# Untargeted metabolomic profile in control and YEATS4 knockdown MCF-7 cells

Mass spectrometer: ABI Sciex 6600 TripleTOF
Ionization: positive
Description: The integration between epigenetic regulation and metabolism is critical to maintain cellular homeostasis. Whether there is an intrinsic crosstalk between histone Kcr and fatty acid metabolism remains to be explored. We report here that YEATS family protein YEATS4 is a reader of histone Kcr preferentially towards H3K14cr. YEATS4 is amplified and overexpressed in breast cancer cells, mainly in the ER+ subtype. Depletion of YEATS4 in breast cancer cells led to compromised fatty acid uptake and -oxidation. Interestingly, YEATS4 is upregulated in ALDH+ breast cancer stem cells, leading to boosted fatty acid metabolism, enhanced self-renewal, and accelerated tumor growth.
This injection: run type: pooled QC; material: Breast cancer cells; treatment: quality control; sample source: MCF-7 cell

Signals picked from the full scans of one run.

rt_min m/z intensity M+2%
4.05 321.639 3.7e3 -
4.05 470.704 3.2e3 -
4.05 229.094 3.2e3 -
4.05 195.104 3.0e3 -
4.05 471.713 2.9e3 -
4.05 286.178 2.8e3 -
4.05 402.670 2.7e3 -
4.05 770.355 2.6e3 -
4.05 410.069 2.5e3 -
4.05 168.071 2.5e3 -
4.05 310.159 2.4e3 -
4.05 312.643 2.2e3 -
4.05 567.213 2.0e3 -
4.05 348.066 1.8e3 -
4.05 131.706 1.7e3 -
4.05 419.295 1.7e3 -
4.05 311.608 1.6e3 -
4.05 480.717 1.6e3 -
4.06 399.127 1.1e4 -
4.06 383.149 3.6e3 -
4.06 130.101 2.9e3 -
4.06 387.193 2.5e3 -
4.06 478.674 1.8e3 -
4.06 402.148 1.7e3 -
4.08 382.083 6.0e3 -
4.09 329.054 2.4e3 -
4.09 284.591 2.0e3 -
4.10 240.996 1.0e4 -
4.10 414.969 3.8e3 -
4.10 433.113 3.5e3 -
4.10 286.985 3.1e3 -
4.11 303.076 2.1e3 -
4.13 159.118 1.2e4 -
4.13 139.102 2.7e3 -
4.13 538.175 1.8e3 -
4.14 219.141 5.4e3 -
4.14 104.060 2.2e3 -
4.15 275.120 2.4e3 -
4.15 70.067 2.3e3 -
4.16 229.163 4.7e3 -
4.16 136.066 4.0e3 -
4.16 245.068 2.6e3 -
4.16 246.104 2.4e3 -
4.18 204.041 8.2e3 -
4.18 214.961 4.6e3 -
4.18 362.037 3.8e3 -
4.18 338.980 3.0e3 -
4.18 186.013 2.9e3 -
4.18 257.977 2.5e3 -
4.18 495.258 1.7e3 -
4.18 410.056 1.7e3 -
4.18 198.983 1.7e3 -
4.19 307.134 6.8e3 -
4.19 286.041 3.8e3 -
4.19 317.113 3.0e3 -
4.21 504.188 7.3e3 -
4.21 228.100 4.3e3 -
4.21 470.704 3.0e3 -
4.21 402.673 3.0e3 -
4.21 271.142 2.2e3 -
4.21 394.681 1.6e3 -
4.22 361.178 1.3e4 -
4.22 320.128 1.2e4 -
4.22 399.127 1.1e4 -
4.22 285.175 1.0e4 -
4.22 385.679 9.8e3 -
4.22 207.213 9.4e3 -
4.22 342.184 8.8e3 -
4.22 432.255 8.1e3 -
4.22 345.201 7.6e3 -
4.22 301.656 7.1e3 -
4.22 377.691 6.2e3 -
4.22 305.148 6.0e3 -
4.22 462.212 5.7e3 -
4.22 318.148 5.0e3 -
4.22 148.119 4.8e3 -
4.22 454.226 4.4e3 -
4.22 244.610 4.2e3 -
4.22 383.150 3.5e3 27
4.22 770.355 3.3e3 -
4.22 586.328 3.2e3 -
4.22 215.102 3.1e3 -
4.22 488.214 2.9e3 -
4.22 623.287 2.7e3 -
4.22 479.209 2.6e3 -
4.22 227.616 2.6e3 -
4.22 234.070 2.6e3 -
4.22 620.280 2.4e3 -
4.22 418.276 2.4e3 -
4.22 466.242 2.4e3 -
4.22 601.303 2.3e3 -
4.22 321.126 2.2e3 -
4.22 450.261 2.1e3 -
4.22 459.151 1.9e3 -
4.22 341.148 1.8e3 -
4.22 369.700 1.6e3 -
4.24 416.275 1.3e4 -
4.24 323.137 9.9e3 -
4.24 60.082 5.4e3 -
4.24 585.324 4.8e3 -
4.24 454.222 4.2e3 -
4.24 514.250 4.2e3 -
4.24 286.178 3.6e3 -
4.24 346.200 2.6e3 -
4.24 310.158 2.3e3 -
4.24 530.227 2.1e3 -
4.24 552.209 2.0e3 -
4.24 276.190 1.9e3 -
4.24 350.126 1.7e3 -
4.24 85.842 1.6e3 -
4.25 389.176 1.2e4 -
4.25 103.798 6.4e3 -
4.25 293.168 6.2e3 -
4.25 279.614 4.8e3 -
4.25 257.157 4.7e3 -
4.25 364.139 4.6e3 -
4.25 247.211 4.2e3 -
4.25 229.095 4.1e3 -
4.25 287.139 3.0e3 -
4.25 100.938 2.4e3 -
4.25 699.272 2.0e3 -
4.25 147.121 1.6e3 -
4.26 558.222 8.6e3 -
4.26 477.194 8.3e3 -
4.26 373.196 6.3e3 -
4.26 497.244 3.4e3 -
4.26 542.247 3.0e3 -
4.26 276.086 2.4e3 -
4.26 375.157 2.2e3 -
4.26 381.132 1.7e3 -
4.27 184.102 8.4e3 -
4.27 592.207 3.1e3 -
4.27 90.057 2.5e3 -
4.27 299.104 1.8e3 -
4.28 383.146 2.8e3 -
4.28 324.063 1.7e3 -
4.28 388.074 1.6e3 -
4.29 286.039 6.3e3 -
4.29 180.984 2.6e3 -
4.29 481.136 1.7e3 -
4.30 232.162 2.9e3 -
4.30 249.052 2.9e3 -
4.30 270.059 2.6e3 -
4.30 470.068 2.0e3 -
4.30 239.112 1.9e3 -
4.31 252.060 1.0e4 -
4.31 362.036 4.1e3 -
4.31 236.082 3.2e3 -
4.31 284.593 2.3e3 -
4.31 233.095 1.7e3 -
4.31 557.123 1.7e3 -
4.32 312.072 7.2e3 17
4.32 486.046 2.9e3 -
4.32 202.051 2.4e3 -
4.32 369.079 2.3e3 -
4.33 240.129 1.1e4 -
4.33 217.485 7.6e3 -
4.33 315.186 6.2e3 -
4.33 300.141 6.1e3 -
4.34 144.107 8.1e3 -
4.34 330.029 6.5e3 -
4.34 488.161 4.3e3 -
4.34 303.994 3.8e3 -
4.34 451.069 2.6e3 -
4.34 165.056 1.7e3 -
4.35 229.040 1.6e4 -
4.35 353.097 1.4e4 -
4.35 524.076 1.2e4 -
4.35 506.117 8.1e3 -
4.35 417.083 6.6e3 -
4.35 102.058 6.5e3 -
4.35 303.134 6.0e3 -
4.35 321.090 5.9e3 -
4.35 359.051 5.6e3 -
4.35 206.022 5.3e3 -
4.35 435.039 5.0e3 -
4.35 246.055 4.1e3 -
4.35 540.103 3.2e3 -
4.35 452.192 2.9e3 -
4.35 502.157 1.9e3 -
4.35 404.627 1.9e3 -
4.35 261.576 1.8e3 -
4.36 253.562 7.6e3 -
4.36 341.096 6.3e3 -
4.36 347.064 5.0e3 -
4.36 201.166 4.6e3 -
4.36 419.061 4.1e3 -
4.36 125.029 3.8e3 -
4.36 355.076 3.0e3 -
4.36 356.046 3.0e3 -
4.36 84.046 2.9e3 -
4.36 522.144 2.4e3 -
4.36 401.106 2.3e3 -
4.36 412.615 2.2e3 -
4.36 302.550 2.1e3 -
4.36 61.012 2.0e3 -
4.36 254.040 1.9e3 -
4.36 162.081 1.8e3 -
4.36 348.002 1.6e3 -
4.36 343.077 1.6e3 -
4.37 270.019 7.3e3 -
4.37 148.046 4.6e3 -
4.37 141.044 4.1e3 -
4.37 111.006 3.6e3 -
4.37 401.102 2.4e3 -
4.37 504.003 2.3e3 -
4.37 375.073 2.1e3 -
4.37 143.059 2.0e3 -
4.37 393.027 1.9e3 -
4.37 74.061 1.8e3 -
4.38 179.033 2.7e3 -
4.38 260.063 2.3e3 -
4.38 215.100 2.0e3 -
4.38 310.133 1.9e3 -
4.38 293.569 1.9e3 -
4.38 302.545 1.6e3 -
4.39 244.086 5.1e3 -
4.39 244.584 4.3e3 -
4.41 282.130 3.7e3 -
4.41 99.981 3.0e3 -
4.41 235.605 2.9e3 -
4.42 122.084 4.2e3 -
4.42 189.129 3.8e3 -
4.42 252.597 1.6e3 -
4.43 83.000 6.2e3 -
4.43 142.065 2.6e3 -
4.43 287.103 1.8e3 -
4.44 330.072 1.4e4 -
4.44 286.039 4.6e3 -
4.44 260.967 2.8e3 -
4.44 249.051 2.1e3 -
4.44 213.514 1.8e3 -
4.46 157.022 8.7e3 -
4.46 414.970 8.1e3 -
4.46 338.980 5.6e3 -
4.46 146.085 3.9e3 -
4.46 486.046 3.3e3 -
4.46 246.143 3.0e3 -
4.46 249.054 2.0e3 -
4.46 282.024 1.9e3 -
4.47 87.102 5.0e3 -
4.47 412.185 3.0e3 -
4.47 410.057 2.8e3 -
4.47 162.081 2.6e3 -
4.47 470.068 2.1e3 25
4.47 323.002 2.0e3 -
4.47 337.121 1.6e3 -
4.48 159.002 8.3e3 -
4.48 139.054 7.0e3 -
4.48 180.082 6.7e3 -
4.48 180.984 3.9e3 -
4.48 398.991 3.6e3 20
4.48 274.985 3.1e3 -
4.50 138.070 5.1e3 -
4.50 260.170 3.0e3 -
4.50 220.125 1.9e3 -
4.51 215.146 1.0e4 -
4.51 214.961 8.1e3 -
4.51 274.175 1.8e3 -
4.51 330.030 1.8e3 -
4.52 198.983 2.7e3 -
4.52 372.957 1.6e3 -
4.53 269.124 1.6e3 -
4.55 136.066 4.0e3 -
4.55 183.049 3.7e3 -
4.55 713.364 3.6e3 -
4.55 547.308 2.4e3 -
4.55 268.113 1.8e3 -
4.56 141.070 6.2e3 -
4.56 123.059 5.6e3 -
4.56 295.075 5.5e3 -
4.56 321.971 5.2e3 -
4.56 536.292 3.0e3 -
4.56 245.980 2.7e3 -
4.57 286.186 2.0e3 -
4.57 226.484 1.8e3 -
4.57 237.095 1.7e3 -
4.59 205.003 1.4e4 -
4.59 387.051 1.2e4 -
4.59 398.044 1.1e4 -
4.59 518.111 6.6e3 -
4.59 458.549 6.2e3 -
4.59 583.070 5.4e3 -
4.59 648.077 3.7e3 -
4.59 476.524 3.4e3 -
4.59 656.068 3.2e3 -
4.59 400.033 3.1e3 -
4.59 833.112 3.1e3 -
4.59 270.521 3.0e3 -
4.59 726.564 2.5e3 -
4.59 399.041 2.3e3 -
4.59 351.506 1.9e3 -
4.59 777.095 1.8e3 -
4.59 335.119 1.7e3 -
4.59 190.025 1.7e3 -
4.60 1143.216 1.5e4 -
4.60 1018.195 1.5e4 -
4.60 523.067 1.3e4 -
4.60 457.551 1.2e4 -
4.60 664.054 1.1e4 -
4.60 645.080 1.1e4 -
4.60 253.041 1.1e4 -
4.60 273.016 9.9e3 -
4.60 789.075 9.5e3 -
4.60 520.060 9.4e3 -
4.60 878.143 8.5e3 -
4.60 914.095 7.6e3 43
4.60 707.592 7.6e3 -
4.60 332.530 7.4e3 -
4.60 1020.187 7.4e3 -
4.60 770.099 7.2e3 -
4.60 1145.209 7.1e3 -
4.60 832.610 6.8e3 -
4.60 771.101 6.1e3 -
4.60 189.024 5.9e3 -
4.60 388.048 5.6e3 -
4.60 257.125 4.5e3 -
4.60 507.165 4.2e3 -
4.60 1023.147 4.2e3 36
4.60 645.584 3.9e3 -
4.60 791.073 3.4e3 -
4.60 593.559 3.0e3 -
4.60 958.139 2.8e3 -
4.60 125.646 2.8e3 -
4.60 718.582 2.7e3 -
4.60 666.053 2.5e3 -
4.60 632.188 2.5e3 -
4.60 274.016 2.1e3 -
4.60 217.115 2.0e3 -
4.60 223.997 2.0e3 -
4.60 898.120 1.9e3 -
4.60 382.147 1.9e3 -
4.60 719.576 1.8e3 -
4.60 1039.119 1.7e3 -
4.60 292.986 1.7e3 -
4.60 1084.656 1.6e3 -
4.61 539.035 9.8e3 20
4.61 433.264 3.8e3 -
4.61 406.031 3.6e3 -
4.61 576.984 3.6e3 -
4.61 222.019 3.6e3 -
4.61 447.256 3.4e3 -
4.61 702.002 2.4e3 -
4.61 686.035 2.3e3 -
4.61 811.052 2.3e3 -
4.61 561.014 2.0e3 -
4.61 827.028 1.6e3 -
4.62 269.172 1.2e4 -
4.62 557.147 8.4e3 -
4.62 156.081 4.7e3 -
4.62 435.994 2.8e3 -
4.62 731.425 1.6e3 -
4.63 121.068 1.2e4 -
4.63 220.036 1.2e4 -
4.63 753.408 6.5e3 -
4.63 264.082 6.2e3 -
4.63 77.041 5.5e3 -
4.63 107.052 4.3e3 -
4.63 109.068 3.7e3 -
4.63 288.109 2.5e3 -
4.63 112.090 2.4e3 -
4.63 265.082 2.1e3 -
4.64 406.073 1.3e4 -
4.64 284.111 1.3e4 -
4.64 246.154 1.0e4 -
4.64 261.144 7.1e3 -
4.64 175.124 5.5e3 -
4.64 232.163 4.0e3 -
4.64 583.330 3.4e3 -
4.64 117.061 2.6e3 -
4.64 568.117 1.9e3 -
4.64 244.116 1.9e3 -
4.64 504.116 1.9e3 -
4.64 599.303 1.7e3 -
4.64 475.033 1.6e3 -
4.64 181.535 1.6e3 -
4.65 342.076 1.0e4 -
4.65 200.083 5.8e3 -
4.65 466.168 5.1e3 -
4.65 530.167 4.2e3 -
4.65 450.190 2.6e3 -
4.65 359.137 1.9e3 -
4.67 414.134 1.5e4 -
4.67 452.084 1.1e4 -
4.67 516.081 1.0e4 33
4.67 168.002 7.9e3 -
4.67 299.102 7.9e3 -
4.67 212.048 6.9e3 -
4.67 293.023 5.7e3 -
4.67 423.237 3.6e3 -
4.67 152.075 3.1e3 -
4.67 366.179 2.8e3 -
4.67 439.213 2.6e3 -
4.67 628.300 2.3e3 -
4.67 440.118 2.1e3 -
4.67 169.102 1.8e3 -
4.68 303.098 1.6e4 -
4.68 276.190 8.7e3 -
4.68 201.094 4.7e3 -
4.68 539.301 4.2e3 -
